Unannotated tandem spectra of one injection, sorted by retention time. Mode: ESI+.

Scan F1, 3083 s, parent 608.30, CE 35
mz	Relative
548.29	100.0
547.38	51.6
549.24	9.0
576.23	7.1
396.18	2.8
580.32	2.8
575.29	2.2
579.32	1.8
474.23	1.7
395.15	1.3
448.24	1.2
462.35	1.2
516.10	1.1

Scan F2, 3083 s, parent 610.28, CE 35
mz	Relative
449.19	100.0
398.25	94.3
448.24	64.1
397.21	55.5
578.23	33.9
550.22	33.5
549.23	33.4
195.10	14.3
437.23	11.8
369.29	10.6
366.20	9.8
548.36	9.1
436.21	8.6
577.34	8.5
365.21	7.8
236.14	6.7
592.33	5.2
368.16	4.8
196.18	4.6
380.91	3.8
237.17	3.7
593.35	3.3

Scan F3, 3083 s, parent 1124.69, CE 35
mz	Relative
1066.51	100.0
1106.66	20.1
995.70	6.5
1096.61	4.2
1038.62	4.2
1105.99	3.4
864.51	2.1
899.48	1.6
1067.53	1.6
1062.65	1.2
949.58	1.1
994.58	1.0

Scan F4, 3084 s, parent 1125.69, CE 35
mz	Relative
1067.51	100.0
1107.61	26.7
996.56	5.2
1097.62	3.5
1039.60	3.0
1068.58	2.1
1065.88	1.6
865.48	1.4
950.61	1.4
900.56	1.3
1063.76	1.2
995.54	1.0

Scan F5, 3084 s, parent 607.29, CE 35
mz	Relative
547.27	100.0
548.26	14.4
575.24	6.3
395.16	3.2
473.34	1.9
579.43	1.7
515.23	1.4
461.30	1.1

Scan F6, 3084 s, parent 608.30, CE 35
mz	Relative
548.24	100.0
547.24	39.5
549.23	6.8
576.23	6.1
575.19	2.4
396.20	1.8
579.34	1.8
580.41	1.8
516.27	1.5
395.28	1.2
474.27	1.1

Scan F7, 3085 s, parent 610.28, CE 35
mz	Relative
449.18	100.0
398.21	95.5
448.18	70.9
397.22	54.3
549.27	37.5
578.30	31.0
550.27	28.4
195.14	15.3
366.15	13.1
437.22	12.5
436.19	10.8
548.43	10.2
577.23	9.2
365.20	8.8
368.22	8.0
369.24	7.4
236.16	7.1
196.19	5.7
592.17	5.7
593.29	4.0
237.21	3.6
367.53	3.0

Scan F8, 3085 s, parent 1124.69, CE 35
mz	Relative
1066.68	100.0
1106.61	29.8
1066.07	24.6
995.58	6.4
1096.75	5.1
1067.65	3.9
1038.60	3.5
864.62	2.3
899.52	2.2
994.90	2.0
1062.69	1.9
949.66	1.3
967.71	1.2
1107.50	1.1

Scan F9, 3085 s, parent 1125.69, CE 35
mz	Relative
1067.64	100.0
1107.60	35.4
1066.88	25.9
996.59	5.9
1039.68	4.3
1097.63	3.4
1063.53	2.8
865.53	2.4
1068.78	1.9
995.69	1.8
883.52	1.6
864.36	1.5
1065.59	1.5
899.49	1.3
950.59	1.2
1023.63	1.1
900.50	1.0

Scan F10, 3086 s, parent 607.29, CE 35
mz	Relative
547.27	100.0
548.33	14.9
575.19	5.7
395.25	3.3
579.42	2.5
473.36	1.6
515.41	1.1

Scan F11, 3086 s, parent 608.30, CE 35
mz	Relative
548.28	100.0
547.30	46.9
549.25	8.9
576.25	6.1
580.44	2.9
575.21	2.6
396.27	2.3
516.26	1.9
579.42	1.7
395.32	1.7
474.37	1.6

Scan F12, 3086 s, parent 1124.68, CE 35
mz	Relative
1066.64	100.0
1106.65	28.0
1065.95	16.4
995.55	7.8
1038.61	4.9
1096.68	3.8
1067.62	2.0
864.49	1.8
899.62	1.6
1062.63	1.3
994.48	1.1

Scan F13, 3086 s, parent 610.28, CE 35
mz	Relative
398.20	100.0
449.17	96.4
448.16	70.1
397.16	61.8
549.31	36.7
578.37	35.8
550.38	32.2
195.17	20.1
366.15	15.1
577.31	11.5
437.25	11.4
369.13	11.1
368.16	10.1
236.18	8.5
548.35	8.3
436.19	8.0
365.23	7.6
196.14	6.8
593.24	4.9
561.17	4.0
337.20	3.7
237.19	3.6

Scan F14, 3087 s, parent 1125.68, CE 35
mz	Relative
1067.56	100.0
1107.57	26.1
1066.66	12.8
996.72	5.6
1097.52	4.2
1039.60	4.1
995.70	2.4
865.58	2.0
1063.70	1.9
1068.52	1.7
900.65	1.6
950.54	1.1

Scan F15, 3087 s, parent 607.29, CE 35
mz	Relative
547.26	100.0
548.36	12.6
575.23	5.9
395.32	3.2
579.29	2.3
473.37	1.7
515.29	1.4

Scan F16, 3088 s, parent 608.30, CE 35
mz	Relative
548.29	100.0
547.31	41.5
549.27	8.3
576.31	5.5
575.37	3.2
396.22	2.7
580.33	2.3
474.37	2.3
448.30	1.9
579.32	1.4
516.32	1.3
395.20	1.3

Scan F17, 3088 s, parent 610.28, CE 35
mz	Relative
449.15	100.0
398.19	88.2
448.18	74.2
397.20	63.0
578.36	36.5
549.27	32.6
550.32	23.0
195.12	15.6
437.10	13.6
577.41	12.2
366.17	11.3
436.16	10.7
369.14	9.4
548.36	9.0
236.24	8.3
368.24	6.1
365.17	5.9
196.21	5.2
592.40	4.4
237.21	3.3
593.41	3.3
337.28	3.2

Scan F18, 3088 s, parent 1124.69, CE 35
mz	Relative
1066.58	100.0
1065.57	37.5
1106.62	24.7
1105.59	7.8
995.71	6.1
994.73	4.1
1096.73	3.7
1038.61	3.7
864.49	2.1
1037.71	1.8
1062.85	1.5
1067.51	1.5
863.46	1.4
1095.51	1.4
899.60	1.3
949.71	1.1
898.52	1.1

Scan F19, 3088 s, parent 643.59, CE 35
mz	Relative
625.35	100.0
478.11	34.7
431.28	34.6
520.20	15.3
430.40	11.3
626.39	10.8
429.32	10.3
629.46	9.1
382.20	7.8
432.02	7.5
583.07	7.4
365.33	6.0
615.46	5.7
195.15	4.9
408.24	4.5
627.49	4.2
597.46	4.1
537.81	4.0
532.61	4.0
611.09	3.7
539.23	3.6
413.30	3.3

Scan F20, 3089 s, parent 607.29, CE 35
mz	Relative
547.25	100.0
548.29	12.6
575.22	6.6
395.33	4.6
579.30	2.2
473.23	2.0
515.30	1.1

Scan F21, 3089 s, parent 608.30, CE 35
mz	Relative
548.28	100.0
547.39	50.4
549.28	9.0
576.34	6.3
580.32	3.1
396.26	3.1
474.22	2.0
575.36	1.9
395.28	1.9
579.27	1.7
448.24	1.6
516.30	1.4
462.41	1.3

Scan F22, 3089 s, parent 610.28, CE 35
mz	Relative
398.22	100.0
449.31	97.0
448.23	72.2
397.19	50.1
578.22	36.6
550.35	25.3
549.24	21.2
195.08	17.2
437.24	13.2
366.26	11.7
369.17	10.1
365.35	9.9
436.22	9.3
236.24	8.7
368.13	7.1
548.37	5.6
196.23	5.5
237.31	5.1
592.53	5.0
577.25	4.5
224.21	4.4
174.73	3.2

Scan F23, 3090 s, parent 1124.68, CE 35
mz	Relative
1066.51	100.0
1106.59	23.1
995.64	6.9
1038.58	3.9
1096.70	3.1
864.52	1.5
1062.64	1.3
994.49	1.2
949.65	1.1

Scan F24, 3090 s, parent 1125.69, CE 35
mz	Relative
1067.50	100.0
1107.59	25.9
996.67	5.9
1097.66	5.4
1039.13	2.2
995.63	1.9
900.60	1.8
1063.75	1.8
1039.82	1.7
1068.57	1.7
865.54	1.6
1065.79	1.6
950.61	1.4

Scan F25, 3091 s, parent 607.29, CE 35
mz	Relative
547.27	100.0
548.27	14.0
575.18	6.9
395.19	4.3
579.30	2.4
473.23	1.7
515.17	1.0

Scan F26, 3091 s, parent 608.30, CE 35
mz	Relative
548.25	100.0
547.26	17.7
549.24	7.3
576.26	5.7
396.29	2.5
580.25	2.0
575.39	1.6
395.24	1.5
516.18	1.3
448.27	1.3
474.21	1.2
579.21	1.0

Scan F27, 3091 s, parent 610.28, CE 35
mz	Relative
398.28	100.0
449.17	99.7
448.16	67.8
397.13	50.6
578.26	30.5
549.26	23.8
550.28	20.6
437.16	16.5
195.13	14.5
366.31	13.7
577.48	11.6
368.25	11.0
436.09	9.4
236.21	9.1
365.16	7.8
369.19	7.1
593.25	4.8
548.06	4.8
237.32	4.6
196.14	4.3
592.25	4.2
174.06	3.4

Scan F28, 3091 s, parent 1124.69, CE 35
mz	Relative
1066.59	100.0
1106.64	22.8
1065.87	13.8
995.60	7.8
1038.57	4.0
1096.53	3.3
1106.03	3.3
864.52	1.8
994.82	1.8
899.59	1.7
1062.77	1.6
949.70	1.4
1067.68	1.4

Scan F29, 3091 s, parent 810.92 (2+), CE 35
mz	Relative
680.08	100.0
736.32	98.0
737.04	80.6
788.14	35.5
1164.50	30.2
722.58	27.9
665.77	19.8
489.28	16.9
1165.47	13.5
793.62	11.4
1065.52	11.2
666.39	10.8
1221.45	10.2
727.54	7.6
994.36	7.3
1222.64	7.3
792.89	6.5
1066.50	6.2
728.24	6.2
308.17	5.1
801.72	4.3
456.27	3.5

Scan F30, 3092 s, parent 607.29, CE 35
mz	Relative
547.30	100.0
548.34	13.0
575.20	6.7
395.22	5.5
579.28	2.4
473.26	1.7
461.29	1.1
515.24	1.0

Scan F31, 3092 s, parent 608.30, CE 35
mz	Relative
548.29	100.0
547.33	40.8
549.26	9.4
576.25	7.4
396.19	4.9
580.30	3.2
395.27	3.0
575.24	2.0
516.29	1.8
474.31	1.4
397.27	1.3
579.36	1.2

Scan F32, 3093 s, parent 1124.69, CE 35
mz	Relative
1066.60	100.0
1106.59	26.5
1065.64	8.6
995.62	6.3
1096.61	4.9
1038.55	3.7
1062.72	1.8
899.60	1.7
949.68	1.6
864.46	1.6
994.59	1.1

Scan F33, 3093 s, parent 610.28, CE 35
mz	Relative
449.28	100.0
398.26	94.3
448.25	87.0
397.18	57.5
578.24	37.3
549.29	21.0
550.29	15.2
195.23	15.1
366.25	11.4
436.37	10.9
369.17	10.0
365.24	8.8
437.27	8.6
236.23	7.9
368.26	7.1
577.28	7.1
196.18	5.4
237.21	5.0
548.13	4.6
381.15	3.3
593.25	3.1
592.33	3.1

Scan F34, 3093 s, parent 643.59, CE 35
mz	Relative
625.29	100.0
478.22	31.2
431.17	24.0
520.32	17.5
626.30	13.6
432.31	10.3
634.86	7.1
599.24	6.6
479.18	6.2
413.56	4.8
627.23	4.3
195.08	4.2
401.71	3.8
448.28	3.1
629.42	3.0
541.15	2.9
323.31	2.7
594.30	2.7
611.21	2.7
292.43	2.5
354.20	2.5
398.82	2.2

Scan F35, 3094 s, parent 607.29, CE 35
mz	Relative
547.26	100.0
548.26	17.4
575.33	6.4
395.18	4.0
515.21	2.1
579.29	1.9
473.31	1.8

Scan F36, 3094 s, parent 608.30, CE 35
mz	Relative
548.26	100.0
547.30	91.9
549.36	6.4
575.27	6.1
576.28	5.9
395.24	5.8
396.25	5.6
579.26	3.0
580.28	2.4
473.23	2.1
474.37	1.5
516.25	1.2
448.35	1.2
515.14	1.1

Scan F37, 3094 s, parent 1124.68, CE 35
mz	Relative
1066.64	100.0
1066.04	38.4
1106.56	34.5
995.64	8.4
1096.66	4.7
1038.68	4.3
864.60	2.7
994.79	2.4
1062.70	2.2
1067.69	1.6
949.61	1.5
899.49	1.5
882.49	1.2
863.81	1.2

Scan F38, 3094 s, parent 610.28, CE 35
mz	Relative
449.22	100.0
398.22	89.7
448.22	68.7
397.24	61.3
549.23	26.4
578.27	26.0
550.32	19.6
195.12	14.5
366.19	12.8
437.18	11.7
436.31	9.8
577.44	9.1
369.15	8.2
236.27	8.2
365.20	8.1
368.18	6.7
196.19	5.1
435.42	4.0
592.34	3.5
548.20	3.4
593.24	3.3
174.19	2.6

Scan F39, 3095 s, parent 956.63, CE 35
mz	Relative
924.99	100.0
911.99	60.6
938.64	58.7
821.86	34.3
858.31	30.6
699.54	22.8
745.33	19.7
939.60	18.6

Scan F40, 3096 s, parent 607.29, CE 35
mz	Relative
547.29	100.0
548.33	15.3
395.19	9.1
575.20	6.8
579.31	2.2
473.36	1.4
515.30	1.4
576.23	1.2
578.36	1.1
396.29	1.1

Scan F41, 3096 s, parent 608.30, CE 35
mz	Relative
548.25	100.0
547.27	54.2
549.30	7.1
576.23	5.9
396.26	4.0
575.29	3.6
395.24	2.7
448.12	2.6
580.33	2.4
579.45	1.9
516.19	1.5
577.30	1.5
473.30	1.1

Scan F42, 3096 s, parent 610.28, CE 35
mz	Relative
449.19	100.0
398.22	85.9
448.19	67.0
397.19	57.2
578.20	27.6
549.25	19.3
195.09	15.5
550.31	15.4
437.08	13.2
366.33	11.4
368.21	8.9
236.14	8.3
577.44	8.2
436.17	8.1
365.24	8.0
369.14	6.7
548.33	5.4
196.22	4.4
592.19	3.7
593.21	3.6
237.26	3.5
336.27	3.0

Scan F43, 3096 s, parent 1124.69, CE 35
mz	Relative
1066.56	100.0
1106.60	22.7
995.64	7.7
1038.48	3.6
1096.60	3.2
864.52	2.2
1062.72	1.5
899.60	1.3
1067.51	1.2

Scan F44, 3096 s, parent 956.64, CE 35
mz	Relative
934.78	100.0
747.40	64.8
659.14	63.5
842.07	58.6
647.37	57.1
839.49	54.7
634.42	46.0
778.51	37.3
924.97	30.9
754.13	26.5
419.01	26.0
776.59	22.3
938.56	19.4
675.28	16.9
678.26	16.3
335.27	16.2
795.44	13.2
617.52	8.7

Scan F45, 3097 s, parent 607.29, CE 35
mz	Relative
547.29	100.0
548.34	15.1
395.21	8.4
575.27	6.9
579.28	2.1
473.26	1.2
515.26	1.1

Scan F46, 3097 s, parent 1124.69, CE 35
mz	Relative
1066.49	100.0
1106.54	22.3
995.42	8.1
1038.48	4.3
1096.57	3.9
864.60	1.7
899.58	1.4
1067.58	1.4
1062.73	1.2

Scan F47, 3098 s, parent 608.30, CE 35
mz	Relative
548.29	100.0
547.30	43.6
549.37	10.2
576.23	6.1
396.29	5.0
575.29	3.8
448.29	3.4
580.40	3.2
395.25	2.7
579.19	1.8
474.32	1.5
516.25	1.3
397.34	1.2
462.28	1.1
577.30	1.0

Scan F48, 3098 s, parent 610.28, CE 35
mz	Relative
398.21	100.0
449.29	99.6
448.24	90.6
397.21	63.7
578.23	34.3
549.28	21.8
195.09	17.7
437.19	17.5
366.25	16.4
550.24	13.7
436.16	11.0
577.27	9.7
236.15	9.4
368.22	8.9
369.27	7.8
365.10	7.1
592.23	6.1
196.10	5.9
593.26	5.4
548.31	4.6
237.20	3.4
224.16	2.9

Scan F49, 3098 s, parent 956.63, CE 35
mz	Relative
933.70	100.0
673.29	47.5
742.73	42.1
330.20	35.5
954.61	34.7
566.95	31.9
713.99	27.0
897.73	26.0
650.37	23.6
551.27	23.6

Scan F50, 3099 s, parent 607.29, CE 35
mz	Relative
547.29	100.0
548.24	12.9
395.20	8.2
575.25	5.9
579.25	2.1
473.28	1.7
515.27	1.4

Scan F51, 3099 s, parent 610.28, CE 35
mz	Relative
449.20	100.0
398.24	96.1
448.24	87.5
397.24	69.0
578.18	34.9
195.10	17.1
550.34	15.3
549.25	15.0
366.29	14.0
436.25	12.2
437.22	11.7
369.18	10.6
365.15	8.9
577.13	8.3
368.22	7.9
236.18	7.0
592.36	5.8
593.34	5.2
196.19	5.2
548.47	5.1
237.18	4.1
224.35	3.0

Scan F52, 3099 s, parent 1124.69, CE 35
mz	Relative
1066.50	100.0
1106.57	22.8
995.44	7.7
1096.56	3.8
1038.55	3.6
1067.55	1.7
864.40	1.6
1062.73	1.3
899.51	1.0

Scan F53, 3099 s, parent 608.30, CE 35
mz	Relative
548.26	100.0
547.26	86.5
549.19	8.0
576.24	6.0
575.22	5.9
396.26	5.5
395.25	4.9
580.32	3.1
448.26	2.4
579.23	2.4
474.37	1.8
473.28	1.6
461.22	1.4
397.29	1.4
577.10	1.2
488.22	1.1

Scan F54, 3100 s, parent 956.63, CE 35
mz	Relative
503.80	100.0
301.80	98.8
928.50	89.8
884.66	76.5
914.29	62.4
678.30	54.8
912.51	46.6
558.09	46.4
617.49	46.2
760.66	18.5
938.73	14.7

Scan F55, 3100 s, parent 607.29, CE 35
mz	Relative
547.25	100.0
548.21	16.0
395.23	9.2
575.25	5.7
579.27	2.2
473.35	1.8
578.26	1.1
576.29	1.1

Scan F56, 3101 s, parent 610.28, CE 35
mz	Relative
449.21	100.0
398.24	85.7
448.22	63.2
397.22	49.4
578.23	34.4
366.17	13.1
195.12	12.8
550.33	11.7
437.19	10.1
549.30	8.6
369.30	7.7
436.19	6.9
236.08	6.3
365.23	5.7
368.29	4.8
196.17	3.8
577.27	3.7
224.18	3.0
592.17	2.7
174.22	2.1
548.24	2.1
334.29	2.0

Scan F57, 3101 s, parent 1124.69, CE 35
mz	Relative
1066.53	100.0
1106.62	24.1
995.53	6.0
1038.54	4.8
1096.65	3.4
1062.64	1.8
864.53	1.8
994.51	1.5
1067.68	1.4
899.52	1.2

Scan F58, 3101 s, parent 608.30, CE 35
mz	Relative
547.26	100.0
548.27	88.4
395.23	10.0
549.28	7.4
396.21	6.5
575.23	5.9
576.22	4.6
579.28	3.2
448.27	2.3
580.38	2.2
473.23	1.7
474.27	1.2
516.22	1.1
461.34	1.0
515.19	1.0

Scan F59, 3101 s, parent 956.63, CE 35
mz	Relative
914.41	100.0
868.88	94.2
481.89	79.4
742.53	64.0
896.91	55.1
699.49	40.9
386.15	39.6
486.23	36.7
911.78	31.0
863.48	30.6
785.20	25.7
918.39	24.1
659.58	23.4
938.52	11.8

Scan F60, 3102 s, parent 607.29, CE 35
mz	Relative
547.27	100.0
548.28	16.5
395.16	11.7
575.20	6.7
579.36	2.4
473.29	1.5
515.25	1.2
578.46	1.2

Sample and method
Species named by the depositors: Spinacia oleracea
MS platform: LTQ-FT (Thermo Fisher Scientific)
This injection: tissue: leaf; organism: Spinacia oleracea; cultivar: Nihon
Data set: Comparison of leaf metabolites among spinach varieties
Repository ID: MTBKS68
